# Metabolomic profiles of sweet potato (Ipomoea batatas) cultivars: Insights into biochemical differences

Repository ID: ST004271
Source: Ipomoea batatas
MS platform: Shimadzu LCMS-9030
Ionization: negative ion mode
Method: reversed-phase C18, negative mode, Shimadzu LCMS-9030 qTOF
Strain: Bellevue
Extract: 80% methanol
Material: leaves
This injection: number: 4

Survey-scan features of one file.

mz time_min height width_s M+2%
495.1153 3.65 9.3e2 8 -
469.1631 3.65 1.5e3 3 -
643.1328 3.65 8.5e2 3 -
493.1008 3.65 8.2e2 4 -
543.0472 3.66 1.4e3 3 -
452.1064 3.66 1.1e3 3 -
977.2577 3.66 1.0e3 6 -
319.1402 3.66 9.0e2 3 -
813.1909 3.66 8.6e2 3 -
484.1186 3.66 8.3e2 3 -
547.1471 3.66 2.6e3 4 -
482.1254 3.66 1.7e3 7 -
740.1893 3.66 1.2e3 3 -
901.2352 3.66 9.2e2 5 -
865.1961 3.66 8.9e2 4 -
775.2068 3.66 8.9e2 3 -
297.0077 3.66 8.1e2 4 -
371.0990 3.67 3.3e3 3 -
507.1154 3.67 3.1e3 4 -
807.1808 3.67 1.5e3 2 -
597.1858 3.67 1.0e3 4 -
835.2115 3.67 9.3e2 3 -
911.1913 3.67 3.0e3 3 -
307.0815 3.67 1.6e3 6 -
839.1906 3.67 1.5e3 3 -
577.1353 3.67 1.2e3 3 -
475.6195 3.67 1.0e3 3 -
531.2564 3.67 9.8e2 2 -
369.0831 3.67 2.2e3 3 -
473.1304 3.67 2.1e3 4 -
857.2039 3.67 2.0e3 4 -
553.0983 3.67 1.5e3 3 -
869.3661 3.67 9.4e2 3 -
761.1978 3.68 1.2e3 5 -
818.1768 3.68 9.2e2 6 -
365.1824 3.68 1.1e3 3 -
819.1785 3.68 1.1e3 3 -
814.1997 3.68 8.7e2 1 -
365.0519 3.68 1.4e3 3 -
625.4523 3.68 1.3e3 1 -
531.2251 3.68 9.0e2 2 -
491.1787 3.68 8.9e2 5 -
779.1997 3.68 8.6e2 2 -
601.1767 3.68 8.6e2 4 -
531.2711 3.68 8.1e2 4 -
247.0824 3.68 8.1e2 4 -
626.3007 3.69 3.1e3 1 -
206.0823 3.69 9.7e2 5 -
858.2087 3.69 9.2e2 4 -
721.2003 3.69 8.2e2 3 -
693.1313 3.69 3.3e3 5 -
842.2102 3.69 2.3e3 4 -
735.2159 3.69 1.8e3 3 -
626.0918 3.69 1.7e3 3 -
626.9650 3.69 1.6e3 4 -
625.5594 3.69 1.6e3 1 -
626.0228 3.70 2.2e3 4 -
625.4825 3.70 1.9e3 3 -
626.6661 3.70 1.2e3 5 -
997.2497 3.70 1.1e3 4 -
737.1377 3.70 9.8e2 5 -
875.2393 3.70 2.7e3 3 -
626.3285 3.70 2.3e3 3 -
407.1102 3.70 1.3e3 6 -
626.0533 3.70 3.1e3 2 -
203.0924 3.70 3.1e3 4 -
626.8108 3.70 2.4e3 3 -
876.2274 3.70 1.7e3 4 -
626.9031 3.70 1.3e3 2 -
360.0812 3.70 9.6e2 4 -
409.5918 3.70 9.3e2 6 -
625.9132 3.71 1.8e3 2 -
421.1654 3.71 1.3e3 5 -
626.6946 3.71 1.0e3 4 -
385.1148 3.71 2.9e3 6 -
641.1533 3.71 2.4e3 4 -
662.1228 3.71 2.1e3 5 -
626.8776 3.71 1.5e3 3 -
626.7239 3.71 1.5e3 4 -
895.2134 3.71 1.3e3 5 -
627.3563 3.71 1.2e3 2 -
299.9581 3.71 1.2e3 2 -
625.4400 3.71 9.1e2 1 -
991.2045 3.71 8.5e2 2 -
627.9288 3.71 8.5e2 2 -
961.2280 3.71 3.3e3 4 -
949.2604 3.71 1.7e3 4 -
626.4260 3.71 1.5e3 3 -
625.8532 3.72 2.1e3 1 -
627.3118 3.72 1.6e3 4 -
707.1264 3.72 1.4e3 5 -
624.9166 3.72 1.3e3 3 -
724.1187 3.72 1.0e3 5 -
625.5772 3.72 9.5e2 2 -
980.2457 3.72 3.0e3 4 -
625.4027 3.72 2.3e3 3 -
962.2279 3.72 1.7e3 2 -
625.5997 3.72 1.4e3 1 -
715.1374 3.72 8.7e2 4 -
625.7273 3.72 2.0e3 3 -
